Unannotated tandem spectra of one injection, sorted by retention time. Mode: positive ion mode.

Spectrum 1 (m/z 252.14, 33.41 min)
59.0502 (4), 98.9851 (13), 104.1078 (20), 223.9777 (43), 224.9805 (7), 241.9882 (100), 242.9912 (12)

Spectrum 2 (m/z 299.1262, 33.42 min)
57.0710 (5), 130.9390 (36), 153.0140 (6), 187.0016 (100), 243.0645 (15)

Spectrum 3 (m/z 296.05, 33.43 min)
88.0765 (9), 184.0197 (31), 223.9779 (5), 240.0819 (15), 250.9885 (100), 269.0351 (56)

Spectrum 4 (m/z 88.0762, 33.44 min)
70.0661 (24), 72.0453 (7), 72.0817 (19), 88.0765 (100)

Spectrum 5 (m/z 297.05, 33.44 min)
88.0764 (8), 184.0196 (52), 223.9772 (8), 240.0829 (21), 241.9882 (6), 250.9889 (100), 269.0354 (58), 270.0420 (4), 274.9442 (6), 278.9154 (7)

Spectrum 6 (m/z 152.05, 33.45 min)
58.0662 (10), 59.0501 (1), 59.0740 (15), 89.0606 (2), 152.0477 (100)

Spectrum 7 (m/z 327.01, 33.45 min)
98.9849 (100), 174.9927 (50), 251.0005 (18), 327.0095 (4)

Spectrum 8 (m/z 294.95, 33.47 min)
157.0500 (6), 184.0200 (20), 223.9778 (7), 225.0416 (4), 240.0817 (14), 241.9876 (14), 250.9883 (100), 268.7956 (3), 269.0358 (60), 294.9523 (70)

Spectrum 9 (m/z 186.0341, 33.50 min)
88.0223 (15), 139.0187 (4), 163.0186 (99), 181.0292 (100), 182.0327 (3), 186.0344 (3)

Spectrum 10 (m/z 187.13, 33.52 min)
83.0864 (9), 88.0224 (77), 104.9928 (6), 128.9541 (5), 142.0690 (5), 163.0187 (53), 164.0221 (7), 181.0292 (47), 182.0329 (12), 187.1268 (100)

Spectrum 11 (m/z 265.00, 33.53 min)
223.9774 (54), 241.9879 (100), 256.0036 (29)

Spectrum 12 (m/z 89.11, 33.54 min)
70.0661 (22), 72.0453 (27), 72.0818 (100)

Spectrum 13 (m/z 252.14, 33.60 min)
59.0502 (4), 98.9851 (10), 104.1077 (19), 132.1024 (3), 223.9777 (44), 224.9789 (5), 241.9882 (100), 242.9913 (10)

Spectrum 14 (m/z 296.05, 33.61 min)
88.0765 (4), 133.0154 (3), 184.0198 (32), 223.9775 (11), 240.0843 (19), 241.9881 (3), 250.9886 (100), 269.0357 (59), 281.1789 (3)

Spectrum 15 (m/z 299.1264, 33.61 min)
130.9391 (35), 153.0143 (8), 187.0018 (100), 243.0640 (16)

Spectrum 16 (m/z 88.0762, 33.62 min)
70.0661 (24), 72.0454 (6), 72.0818 (19), 88.0766 (100)

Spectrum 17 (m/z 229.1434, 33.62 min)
55.0554 (36), 71.0503 (6), 83.0865 (100), 101.0605 (28), 111.0449 (46), 128.9540 (17), 129.0551 (61), 130.0593 (5), 147.0655 (33), 211.1336 (11)

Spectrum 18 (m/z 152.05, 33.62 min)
58.0662 (10), 59.0501 (1), 59.0741 (14), 89.0605 (2), 107.0865 (1), 109.0644 (1), 152.0478 (100)

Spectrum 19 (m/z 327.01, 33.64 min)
98.9851 (100), 174.9929 (54), 251.0013 (22), 327.0096 (5)

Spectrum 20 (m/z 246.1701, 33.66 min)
55.0554 (12), 83.0865 (59), 101.0607 (7), 111.0448 (11), 129.0552 (53), 141.0914 (12), 147.0659 (56), 211.1336 (55), 229.1444 (100), 230.1458 (6)

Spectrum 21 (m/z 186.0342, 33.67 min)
88.0225 (16), 121.0084 (3), 139.0186 (4), 163.0188 (97), 164.0218 (3), 181.0293 (100), 182.0333 (4), 186.0349 (3)

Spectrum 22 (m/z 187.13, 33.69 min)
83.0865 (9), 88.0225 (71), 104.9932 (4), 142.0689 (4), 163.0188 (43), 164.0219 (7), 181.0294 (43), 182.0328 (10), 187.1269 (100)

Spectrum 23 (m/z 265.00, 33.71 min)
223.9776 (52), 241.9882 (100), 256.0039 (40)

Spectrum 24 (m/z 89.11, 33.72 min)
70.0661 (24), 72.0454 (39), 72.0818 (100), 73.0851 (3)

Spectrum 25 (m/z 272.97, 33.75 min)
57.0323 (6), 69.0290 (6), 141.9447 (6), 250.2555 (7), 272.9716 (100)

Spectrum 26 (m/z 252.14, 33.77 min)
59.0501 (6), 98.9848 (14), 104.1077 (23), 223.9775 (48), 224.9792 (5), 241.9881 (100), 242.9911 (12)

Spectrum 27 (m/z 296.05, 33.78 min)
88.0769 (3), 184.0199 (43), 223.9780 (11), 240.0818 (12), 241.9875 (4), 250.9882 (100), 269.0356 (58)

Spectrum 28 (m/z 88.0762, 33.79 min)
70.0661 (25), 72.0454 (8), 72.0817 (18), 88.0765 (100)

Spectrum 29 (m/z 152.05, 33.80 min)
58.0662 (11), 59.0502 (1), 59.0740 (17), 89.0606 (2), 107.0861 (1), 152.0477 (100)

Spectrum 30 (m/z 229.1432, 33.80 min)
55.0553 (37), 83.0864 (100), 101.0607 (35), 101.0970 (7), 111.0448 (48), 128.9536 (8), 129.0550 (51), 141.0914 (7), 147.0657 (34), 211.1330 (10)

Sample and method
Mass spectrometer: Q Exactive
Preparation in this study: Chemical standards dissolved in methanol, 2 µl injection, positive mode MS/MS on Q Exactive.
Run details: method: positive mode MS/MS, Q Exactive, 2 µl injection; material: chemical standards of root exudate compounds; extract: methanol; run type: standard
Data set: Library of exudate compounds
Repository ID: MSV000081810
